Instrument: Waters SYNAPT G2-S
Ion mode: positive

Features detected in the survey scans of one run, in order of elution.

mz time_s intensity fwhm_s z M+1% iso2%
490.169 216 4.7e2 9 - - -
219.100 216 4.4e2 9 - - -
253.119 216 4.4e2 6 - - -
164.107 216 4.4e2 5 - - -
108.044 216 4.3e2 6 - - -
113.059 216 4.3e2 10 - - -
117.069 216 4.1e2 5 - - -
213.087 216 4.1e2 5 - - -
301.069 217 2.2e3 4 - - -
156.032 217 2.1e3 4 - - -
122.060 217 2.1e3 5 - - -
228.097 217 1.9e3 5 - - -
138.022 217 1.7e3 4 - - -
310.128 217 1.7e3 4 - - -
463.084 217 1.7e3 5 - - -
132.065 217 1.6e3 8 - - -
209.127 217 1.5e3 5 - - -
146.060 217 1.5e3 6 - - -
124.075 217 1.4e3 5 - - -
289.070 217 1.4e3 5 - - -
200.091 217 1.4e3 4 - - -
154.050 217 1.3e3 5 - - -
617.231 217 1.2e3 4 - - -
221.090 217 1.1e3 6 - - -
192.032 217 1.1e3 4 - - -
465.101 217 1.0e3 5 - - -
242.011 217 9.4e2 4 - - -
193.049 217 9.3e2 5 - - -
507.110 217 8.9e2 7 - - -
141.054 217 8.6e2 7 - - -
121.101 217 8.4e2 5 - - -
255.134 217 8.4e2 7 - - -
156.066 217 7.7e2 6 - - -
281.147 217 7.6e2 6 - - -
151.074 217 7.0e2 10 - - -
204.085 217 6.9e2 20 - - -
243.064 217 6.8e2 5 - - -
193.084 217 6.7e2 6 - - -
283.139 217 6.6e2 8 - - -
223.060 217 6.3e2 6 - - -
138.091 217 6.1e2 9 - - -
229.118 217 6.1e2 4 - - -
399.160 217 6.1e2 8 - - -
100.075 217 5.9e2 7 - - -
292.119 217 5.9e2 5 - - -
159.064 217 5.7e2 6 - - -
224.058 217 5.7e2 4 - - -
114.055 217 5.6e2 6 - - -
141.018 217 5.6e2 8 - - -
195.065 217 5.4e2 8 - - -
187.109 217 5.4e2 5 - - -
155.070 217 5.4e2 7 - - -
344.150 217 5.4e2 6 - - -
209.080 217 5.0e2 8 - - -
316.138 217 5.0e2 4 - - -
179.081 217 4.9e2 6 - - -
114.091 217 4.7e2 6 - - -
277.085 217 4.4e2 5 - - -
153.054 217 4.4e2 13 - - -
140.036 217 4.2e2 4 - - -
197.081 217 4.0e2 4 - - -
435.126 218 2.1e3 5 - - -
493.278 218 2.1e3 5 - - -
187.122 218 1.8e3 5 - - -
241.070 218 1.3e3 5 - - -
243.112 218 1.2e3 6 - - -
160.112 218 8.2e2 3 - - -
146.117 218 8.1e2 4 - - -
417.100 218 6.8e2 5 - - -
290.122 218 5.2e2 7 - - -
297.074 218 5.0e2 5 - - -
269.080 218 4.9e2 4 - - -
144.426 218 4.9e2 16 - - -
107.060 218 4.5e2 6 - - -
144.355 218 4.4e2 17 - - -
322.092 218 4.2e2 6 - - -
417.116 219 1.3e3 5 1 23 -
389.121 219 1.3e3 5 - - -
144.384 219 1.2e3 14 - - -
144.339 219 6.4e2 12 - - -
144.432 219 5.5e2 6 - - -
144.395 219 4.9e2 14 - - -
196.082 220 1.5e3 8 1 24 -
155.117 220 1.1e3 3 - - -
238.092 220 9.7e2 8 - - -
144.253 220 4.7e2 6 - - -
381.084 220 4.3e2 9 - - -
316.101 220 4.3e2 5 - - -
165.064 220 4.0e2 8 - - -
416.262 221 7.1e2 4 - - -
121.039 221 6.6e2 10 - - -
207.111 221 5.2e2 5 - - -
144.368 222 8.5e2 16 - - -
182.058 222 7.8e2 7 - - -
222.098 222 6.0e2 12 - - -
261.180 223 2.1e3 7 1 20 -
139.050 223 2.0e3 12 - - -
102.055 223 1.2e3 19 - - -
144.372 223 5.4e2 17 - - -
144.414 223 4.8e2 16 - - -
